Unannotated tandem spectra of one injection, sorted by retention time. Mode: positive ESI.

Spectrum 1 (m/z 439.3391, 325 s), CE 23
strong (>30%): 439.340
weak (<5%): 58.981 228.967 251.236 384.735

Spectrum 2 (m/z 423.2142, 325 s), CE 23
strong (>30%): 423.214
weak (<5%): 120.851 140.884 228.960 228.972 241.046 373.906

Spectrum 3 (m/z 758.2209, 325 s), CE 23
strong (>30%): 281.051 299.062 355.070 359.028 415.036 429.088 503.107
medium (5-30%): 149.045 184.073 198.114 221.084 225.043 228.958 228.971 239.096 295.104 341.019 690.742
weak (<5%): 126.087 148.019 184.083 259.910

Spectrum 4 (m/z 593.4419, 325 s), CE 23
strong (>30%): 133.086 177.112 199.126 221.139
medium (5-30%): 155.099 202.089 208.812 228.961 243.151 265.165 341.340 385.368 409.274 450.274 584.934

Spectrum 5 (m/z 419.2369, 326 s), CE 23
strong (>30%): 76.022 80.938 228.961 228.973 363.173

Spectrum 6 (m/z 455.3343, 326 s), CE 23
strong (>30%): 455.334
weak (<5%): 228.964

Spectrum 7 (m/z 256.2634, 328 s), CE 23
strong (>30%): 256.263
weak (<5%): 202.078

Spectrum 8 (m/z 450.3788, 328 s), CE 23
strong (>30%): 202.078
medium (5-30%): 122.877 203.001 228.964 318.851 336.879 352.770 404.401

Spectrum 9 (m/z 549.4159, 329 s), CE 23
strong (>30%): 202.078
medium (5-30%): 133.086 146.176 177.112 228.960 341.341

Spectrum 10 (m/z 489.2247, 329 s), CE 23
strong (>30%): 489.225
medium (5-30%): 202.077 433.251
weak (<5%): 86.993 109.005 171.943 228.967 284.899 321.013 338.343 377.188 400.983 418.994 454.307

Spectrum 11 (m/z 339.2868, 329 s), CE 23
strong (>30%): 339.287
weak (<5%): 202.078

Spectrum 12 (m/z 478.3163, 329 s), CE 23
strong (>30%): 55.373 56.200 62.343 80.141 82.250 94.325 111.727 153.031 192.012

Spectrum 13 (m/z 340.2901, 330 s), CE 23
strong (>30%): 340.290
weak (<5%): 90.018 126.930 133.961 173.096 228.966

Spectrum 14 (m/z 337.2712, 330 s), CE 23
strong (>30%): 337.271
weak (<5%): 53.460 75.825 147.210 149.754 215.856 222.396 228.969 233.568 243.330

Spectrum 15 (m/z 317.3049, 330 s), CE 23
strong (>30%): 55.979 71.997 98.970 117.922 125.016 154.975 213.872 228.959 228.971 285.298

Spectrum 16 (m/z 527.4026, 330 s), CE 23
strong (>30%): 165.064 166.944 177.112

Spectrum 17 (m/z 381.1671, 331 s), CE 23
strong (>30%): 381.167
weak (<5%): 62.955 94.859 262.243 279.090

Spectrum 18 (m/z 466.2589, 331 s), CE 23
strong (>30%): 188.187 188.793 228.964

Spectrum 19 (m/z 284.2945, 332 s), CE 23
strong (>30%): 284.294

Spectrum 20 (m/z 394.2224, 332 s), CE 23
strong (>30%): 88.978 191.148

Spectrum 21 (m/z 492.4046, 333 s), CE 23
strong (>30%): 83.057 88.978 90.977 150.891 163.959 204.985 228.963 356.353 444.314 492.410

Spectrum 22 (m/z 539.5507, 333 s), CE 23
strong (>30%): 149.868 191.954 436.460 460.304 467.371

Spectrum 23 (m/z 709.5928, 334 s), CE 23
strong (>30%): 184.073 641.404
medium (5-30%): 118.038 239.038 301.212 385.898 640.385 642.409 688.656

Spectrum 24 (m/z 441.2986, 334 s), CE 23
strong (>30%): 441.297
medium (5-30%): 77.968 100.917 160.162 171.910 175.982 198.182 202.066 228.957 228.969 246.944

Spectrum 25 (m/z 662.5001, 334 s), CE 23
strong (>30%): 136.062 662.500
medium (5-30%): 184.073 228.960 228.972
weak (<5%): 232.931 329.332 336.408 410.923 503.792 542.808 591.114

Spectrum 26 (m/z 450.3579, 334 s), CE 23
strong (>30%): 243.036 245.858 304.952

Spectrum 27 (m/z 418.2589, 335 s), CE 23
strong (>30%): 80.921 94.017 112.919 187.181 228.966 316.375 355.253

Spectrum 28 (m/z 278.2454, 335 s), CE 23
strong (>30%): 278.245
medium (5-30%): 54.042 54.047 202.089 223.967 228.960 228.972

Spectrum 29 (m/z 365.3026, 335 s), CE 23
strong (>30%): 365.302

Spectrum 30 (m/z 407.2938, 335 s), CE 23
strong (>30%): 407.294
weak (<5%): 407.164

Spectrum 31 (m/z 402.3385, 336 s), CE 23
strong (>30%): 80.068 127.855 127.975 144.865 202.089 204.130 228.965 259.857 336.182 368.738

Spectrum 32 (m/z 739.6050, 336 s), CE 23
strong (>30%): 80.045 202.066 202.089 228.969 381.298 418.029 528.018 546.011 665.555
medium (5-30%): 109.995 193.067 337.749

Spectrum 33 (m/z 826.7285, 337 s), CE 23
strong (>30%): 102.128

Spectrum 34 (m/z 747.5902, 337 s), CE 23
strong (>30%): 747.591
weak (<5%): 407.296

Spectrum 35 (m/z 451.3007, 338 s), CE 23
strong (>30%): 451.301
weak (<5%): 202.089 228.965

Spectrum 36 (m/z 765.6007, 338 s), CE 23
strong (>30%): 381.297 747.590
medium (5-30%): 110.878 112.929 176.118 184.073 228.969 407.295 452.075 471.534

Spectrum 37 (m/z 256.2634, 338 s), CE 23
strong (>30%): 256.263

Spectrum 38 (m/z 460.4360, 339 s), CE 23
strong (>30%): 228.966 267.234 281.766 323.226 341.236 376.094
medium (5-30%): 173.918 275.228

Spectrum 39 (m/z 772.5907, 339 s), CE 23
strong (>30%): 155.037 184.074 228.962 228.975 261.157 263.832 291.916 295.104 302.894 333.121 429.275 681.495 698.669 703.728 772.585

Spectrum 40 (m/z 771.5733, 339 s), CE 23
strong (>30%): 771.583
weak (<5%): 155.120 184.073 295.103 369.119 453.662 470.341 504.198 680.491

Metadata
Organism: Homo sapiens
Acquired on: Thermo Orbitrap Exploris 240
Study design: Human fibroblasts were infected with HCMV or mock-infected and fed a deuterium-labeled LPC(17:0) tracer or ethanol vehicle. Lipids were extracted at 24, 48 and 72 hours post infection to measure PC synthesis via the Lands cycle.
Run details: strain: HFF-hTERT fibroblasts; treatment: HCMV infection (TB40/E-GFP); time: 24 hours post infection; material: cultured fibroblast cells
Title: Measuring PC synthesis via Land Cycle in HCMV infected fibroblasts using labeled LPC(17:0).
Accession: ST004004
